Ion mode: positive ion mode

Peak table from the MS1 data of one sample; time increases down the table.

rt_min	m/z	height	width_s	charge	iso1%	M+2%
17.83	139.931	3.3e1	3	-	-	-
17.83	109.968	3.2e1	3	-	-	-
17.83	526.707	2.0e1	3	-	-	-
17.83	259.888	4.9e1	4	-	-	-
17.84	158.008	5.1e1	4	-	-	-
17.84	126.971	4.0e1	8	-	-	-
17.84	391.791	2.7e1	7	-	-	-
17.84	217.874	2.6e1	4	-	-	-
17.84	139.472	2.0e1	4	-	-	-
17.84	195.998	1.5e1	3	-	-	-
17.85	399.833	2.2e1	4	-	-	-
17.87	171.996	4.8e1	4	-	-	-
17.87	143.929	1.2e1	3	-	-	-
17.88	458.744	3.8e1	5	-	-	-
17.88	199.988	3.6e1	2	-	-	-
17.88	283.917	2.6e1	5	-	-	-
17.88	546.657	1.9e1	3	-	-	-
17.88	477.719	1.3e1	4	-	-	-
17.88	133.933	4.4e1	3	-	-	-
17.88	354.835	4.3e1	4	-	-	-
17.88	558.670	1.2e1	4	-	-	-
17.89	174.959	5.2e1	4	-	-	-
17.89	272.887	4.3e1	4	-	-	-
17.89	293.858	4.2e1	3	-	-	-
17.89	525.688	1.8e1	4	-	-	-
17.90	329.817	1.0e1	5	-	-	-
17.91	370.847	4.1e1	4	-	-	-
17.91	130.010	2.5e1	3	-	-	-
17.91	160.963	2.4e1	3	-	-	-
17.91	271.902	2.3e1	3	-	-	-
17.91	201.986	2.0e1	2	-	-	-
17.92	420.794	3.1e1	4	-	-	-
17.92	223.996	2.8e1	3	-	-	-
17.92	109.024	2.3e1	11	-	-	-
17.92	102.014	2.1e1	3	-	-	-
17.92	127.969	1.8e1	9	-	-	-
17.93	262.866	3.3e1	4	-	-	-
17.93	300.901	2.9e1	6	-	-	-
17.93	138.967	1.7e1	3	-	-	-
17.94	137.991	3.5e1	12	-	-	-
17.94	140.966	2.8e1	5	-	-	-
17.94	294.862	1.8e1	7	-	-	-
17.94	149.960	4.7e1	6	-	-	-
17.94	138.996	3.5e1	8	-	-	-
17.94	158.005	2.4e1	6	-	-	-
17.94	271.896	1.9e1	5	-	-	-
17.94	375.794	1.7e1	6	-	-	-
17.94	225.890	1.2e1	5	-	-	-
17.94	567.698	1.0e1	3	-	-	-
17.95	110.522	3.4e1	12	-	-	-
17.95	146.982	2.6e1	8	-	-	-
17.95	291.866	1.6e1	5	-	-	-
17.95	185.928	1.4e1	3	-	-	-
17.95	449.797	1.3e1	3	-	-	-
17.96	494.818	3.4e1	4	-	-	-
17.96	163.995	1.7e1	4	-	-	-
17.96	208.422	1.2e1	6	-	-	-
17.96	105.965	9.4e0	8	-	-	-
17.97	263.874	3.3e1	7	-	-	-
17.97	148.472	1.4e1	9	-	-	-
17.98	304.893	4.4e1	2	-	-	-
17.98	299.911	3.7e1	6	-	-	-
17.98	525.721	1.6e1	4	-	-	-
17.98	285.891	1.3e1	4	-	-	-
17.98	122.967	1.0e1	10	-	-	-
17.98	254.863	1.0e1	5	-	-	-
17.98	190.984	9.0e0	4	-	-	-
17.99	102.018	1.5e1	4	-	-	-
17.99	305.908	1.4e1	5	-	-	-
17.99	404.812	1.3e1	3	-	-	-
17.99	406.798	2.0e1	5	-	-	-
17.99	108.965	1.2e1	12	-	-	-
17.99	206.442	1.1e1	5	-	-	-
18.00	260.876	3.2e1	9	-	-	-
18.00	201.001	1.6e1	6	-	-	-
18.00	125.473	1.6e1	2	-	-	-
18.01	304.897	4.7e1	3	-	-	-
18.01	149.957	4.1e1	9	-	-	-
18.01	358.822	1.0e1	3	-	-	-
18.01	435.722	9.5e0	5	-	-	-
18.01	479.728	9.1e0	4	-	-	-
18.03	127.459	2.3e1	7	-	-	-
18.03	129.955	2.1e1	5	-	-	-
18.03	257.893	1.3e1	4	-	-	-
18.03	364.792	1.2e1	2	-	-	-
18.04	263.871	4.4e1	8	-	-	-
18.05	291.866	1.9e1	4	-	-	-
18.05	127.456	1.5e1	6	-	-	-
18.05	131.973	2.4e1	13	-	-	-
18.05	285.900	2.1e1	3	-	-	-
18.05	334.794	2.0e1	4	-	-	-
18.06	171.998	4.6e1	6	1	11	-
18.06	136.464	1.3e1	11	-	-	-
18.06	130.016	1.1e1	4	-	-	-
18.07	115.968	4.7e1	5	-	-	-
18.07	480.731	3.2e1	9	-	-	-
18.07	256.898	3.0e1	6	-	-	-
18.07	244.876	2.9e1	4	-	-	-
18.08	330.806	1.1e1	8	-	-	-
18.09	509.727	2.6e1	11	-	-	-
18.09	193.929	1.6e1	5	-	-	-
18.09	361.804	1.3e1	5	-	-	-
18.09	334.784	1.3e1	4	-	-	-
18.09	103.960	1.0e1	5	-	-	-
18.10	183.993	2.1e1	6	-	-	-
18.10	111.520	1.4e1	2	-	-	-
18.10	294.863	1.1e1	5	-	-	-
18.11	318.798	3.7e1	13	-	-	-
18.11	285.893	1.9e1	7	-	-	-
18.12	304.895	3.0e1	4	-	-	-
18.12	127.459	1.4e1	4	-	-	-
18.12	176.977	1.2e1	7	-	-	-
18.12	410.777	9.1e0	6	-	-	-
18.13	263.876	4.2e1	7	-	-	-
18.13	481.727	1.4e1	7	-	-	-
18.14	131.976	1.9e1	4	-	-	-
18.15	140.962	2.8e1	10	-	-	-
18.16	244.877	2.6e1	5	-	-	-
18.18	100.511	1.8e1	3	-	-	-
18.19	453.794	2.9e1	9	-	-	-
18.19	156.970	2.7e1	5	-	-	-
18.19	131.971	1.4e1	3	-	-	-
18.20	480.714	2.1e1	8	-	-	-
18.20	183.989	1.5e1	5	-	-	-
18.20	218.874	1.3e1	7	-	-	-
18.20	140.994	1.3e1	3	-	-	-
18.21	100.513	1.5e1	3	-	-	-
18.21	244.872	3.0e1	4	-	-	-
18.21	275.891	2.3e1	4	-	-	-
18.21	176.980	9.1e0	4	-	-	-
18.22	117.940	2.8e1	11	-	-	-
18.22	126.968	2.1e1	12	-	-	-
18.22	149.955	1.8e1	5	-	-	-
18.23	145.938	3.9e1	5	-	-	-
18.24	184.987	1.9e1	6	-	-	-
18.24	131.938	1.2e1	4	-	-	-
18.25	101.970	1.0e1	6	-	-	-
18.26	406.799	1.1e1	6	-	-	-
18.27	361.801	1.3e1	4	-	-	-
18.27	108.967	1.2e1	8	-	-	-
18.27	263.872	3.9e1	5	-	-	-
18.30	235.881	2.1e1	4	-	-	-
18.30	126.971	1.6e1	4	-	-	-
18.30	171.996	1.3e1	6	-	-	-
18.31	131.935	1.3e1	8	-	-	-
18.32	159.970	5.2e1	7	-	-	-
18.32	408.789	3.4e1	8	-	-	-
18.32	236.946	1.0e1	6	-	-	-
18.32	154.986	3.6e1	3	-	-	-
18.32	217.862	1.1e1	6	-	-	-
18.33	149.959	1.6e1	6	-	-	-
18.33	140.958	1.4e1	7	-	-	-
18.34	139.971	4.7e1	4	-	-	-
18.35	117.938	2.8e1	5	-	-	-
18.35	304.895	1.5e1	8	-	-	-
18.37	145.936	3.9e1	11	-	-	-
18.37	287.893	2.6e1	7	-	-	-
18.37	102.016	1.0e1	12	-	-	-
18.37	130.009	9.1e0	4	-	-	-
18.38	107.957	1.0e1	7	-	-	-
18.38	412.764	9.1e0	2	-	-	-
18.39	112.961	3.1e1	9	-	-	-
18.40	184.986	9.1e0	6	-	-	-
18.42	158.005	1.4e1	16	-	-	-
18.43	154.969	1.6e1	3	-	-	-
18.43	111.024	1.7e1	3	-	-	-
18.43	156.975	1.3e1	9	-	-	-
18.43	140.996	1.0e1	4	-	-	-
18.44	114.969	2.7e1	6	-	-	-
18.45	303.887	1.8e1	6	-	-	-
18.45	137.967	1.2e1	10	-	-	-
18.45	262.867	1.0e1	4	-	-	-
18.47	236.949	1.0e1	8	-	-	-
18.49	101.968	9.1e0	4	-	-	-
18.51	154.973	1.5e1	9	-	-	-
18.52	116.952	1.0e1	9	-	-	-
18.53	143.964	4.8e1	50	-	-	-
18.54	480.729	1.0e1	5	-	-	-
18.54	235.877	1.3e1	8	-	-	-
18.55	135.953	2.6e1	9	-	-	-
18.56	193.928	1.4e1	7	-	-	-
18.56	156.971	1.0e1	7	-	-	-
18.58	114.968	1.8e1	3	-	-	-
18.60	115.976	1.4e1	4	-	-	-
18.60	363.792	1.3e1	6	-	-	-
18.60	217.870	1.2e1	2	-	-	-
18.60	137.966	1.1e1	6	-	-	-
18.60	140.962	9.1e0	9	-	-	-
18.62	246.866	4.1e1	4	-	-	-
18.62	146.941	2.2e1	4	-	-	-
18.63	114.971	1.9e1	4	-	-	-
18.63	102.015	1.0e1	7	-	-	-
18.64	145.934	4.8e1	8	-	-	-
18.64	139.972	3.6e1	4	-	-	-
18.65	159.967	2.1e1	7	-	-	-
18.65	107.954	2.1e1	4	-	-	-
18.68	135.949	3.2e1	18	-	-	-
18.69	158.005	1.2e1	4	-	-	-
18.70	112.958	1.3e1	8	-	-	-
18.71	258.893	3.8e1	4	-	-	-
18.71	139.028	9.5e0	8	-	-	-
18.72	246.871	3.3e1	6	-	-	-
18.72	135.952	2.4e1	6	-	-	-
18.73	195.917	9.1e0	4	-	-	-
18.75	139.034	1.1e1	5	-	-	-
18.77	241.890	1.1e1	4	-	-	-
18.81	100.938	2.2e1	6	-	-	-
18.81	158.008	9.1e0	8	-	-	-
18.81	101.968	9.1e0	5	-	-	-
18.82	163.947	1.7e1	12	-	-	-
18.82	156.973	1.1e1	7	-	-	-
18.83	146.940	2.6e1	12	-	-	-
18.83	115.971	1.2e1	5	-	-	-
18.87	128.955	4.7e1	4	-	-	-
18.87	112.964	9.1e0	3	-	-	-
18.87	408.789	1.2e1	4	-	-	-
18.88	154.971	1.0e1	2	1	20	-
18.89	106.991	9.1e0	3	-	-	-
18.91	182.963	1.2e1	3	-	-	-
18.92	146.943	2.9e1	2	-	-	-
18.92	139.968	2.4e1	11	-	-	-
18.94	262.865	1.5e1	9	-	-	-
18.94	195.921	9.1e0	5	-	-	-
18.95	107.954	2.2e1	16	-	-	-
18.98	100.936	1.8e1	4	-	-	-
18.98	241.892	1.2e1	5	-	-	-
18.99	145.935	4.8e1	19	-	-	-
19.00	146.940	2.7e1	9	-	-	-
19.01	163.941	1.9e1	4	-	-	-
19.02	106.997	9.1e0	3	-	-	-
19.03	142.964	2.3e1	3	-	-	-
19.08	186.961	3.2e1	21	-	-	-
19.08	139.028	9.2e0	6	-	-	-
19.10	114.974	1.1e1	5	-	-	-
19.11	258.894	2.1e1	5	-	-	-
19.12	145.938	4.4e1	8	-	-	-
19.12	116.950	9.0e0	8	-	-	-
19.13	263.870	1.2e1	5	-	-	-
19.14	143.965	2.9e1	5	-	-	-
19.14	142.964	2.1e1	6	-	-	-
19.15	101.971	9.1e0	7	-	-	-
19.17	146.942	2.4e1	13	-	-	-
19.17	241.884	1.1e1	5	-	-	-
19.17	154.967	9.1e0	7	-	-	-
19.18	100.935	2.0e1	11	-	-	-
19.19	114.972	1.5e1	8	-	-	-
19.29	263.867	1.3e1	2	-	-	-
19.29	158.010	1.0e1	4	-	-	-
19.30	139.967	1.7e1	8	-	-	-
19.31	135.949	4.3e1	20	-	-	-
19.32	246.869	1.5e1	4	-	-	-
19.38	130.970	3.2e1	8	-	-	-
19.38	195.917	1.0e1	6	-	-	-
19.39	263.871	1.6e1	8	-	-	-
19.40	258.887	1.6e1	5	-	-	-
19.41	182.970	1.3e1	4	-	-	-
19.42	142.964	1.9e1	8	-	-	-
19.43	453.777	9.1e0	4	-	-	-
